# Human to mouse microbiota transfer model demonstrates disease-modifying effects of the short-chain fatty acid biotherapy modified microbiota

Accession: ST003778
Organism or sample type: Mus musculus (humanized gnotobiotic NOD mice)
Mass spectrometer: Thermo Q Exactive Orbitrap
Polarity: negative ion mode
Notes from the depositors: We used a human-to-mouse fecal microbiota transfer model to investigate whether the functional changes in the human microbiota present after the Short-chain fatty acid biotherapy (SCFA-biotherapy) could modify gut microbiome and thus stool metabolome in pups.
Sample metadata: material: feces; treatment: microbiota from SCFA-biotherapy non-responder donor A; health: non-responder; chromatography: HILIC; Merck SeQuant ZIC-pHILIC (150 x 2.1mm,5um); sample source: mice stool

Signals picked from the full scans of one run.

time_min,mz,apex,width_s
5.13,366.1184,5.6e5,75
5.13,274.1294,5.2e5,18
5.13,392.1357,4.3e5,65
5.13,455.3521,3.9e5,7
5.13,331.1511,3.9e5,19
5.14,322.0927,7.1e5,35
5.14,485.3264,7.0e5,37
5.14,420.1301,5.5e5,11
5.14,554.1396,4.5e5,18
5.14,206.0819,4.0e5,20
5.14,299.2590,4.0e5,16
5.14,486.2565,3.9e5,6
5.14,327.1362,3.7e5,13
5.14,309.0613,3.5e5,40
5.14,499.3053,3.3e5,38
5.16,375.1771,1.2e6,29
5.16,215.1398,1.1e6,25
5.16,235.1083,7.1e5,18
5.16,352.1036,5.4e5,15
5.16,365.0870,5.4e5,25
5.16,305.2483,5.2e5,18
5.16,312.1439,4.9e5,9
5.16,326.1237,4.6e5,31
5.16,235.1701,4.6e5,17
5.16,378.0923,4.4e5,9
5.16,300.1082,3.9e5,38
5.16,296.1322,3.6e5,5
5.17,114.0684,1.2e6,15
5.17,372.2134,8.8e5,17
5.17,353.0868,6.3e5,85
5.17,237.0595,5.3e5,25
5.17,361.1612,4.9e5,16
5.17,354.1187,4.6e5,49
5.17,250.1081,4.0e5,36
5.17,432.1302,3.3e5,13
5.19,293.1508,1.5e6,32
5.19,367.1026,1.2e6,33
5.19,281.0663,8.5e5,77
5.19,241.1075,5.5e5,74
5.19,159.1024,4.0e5,13
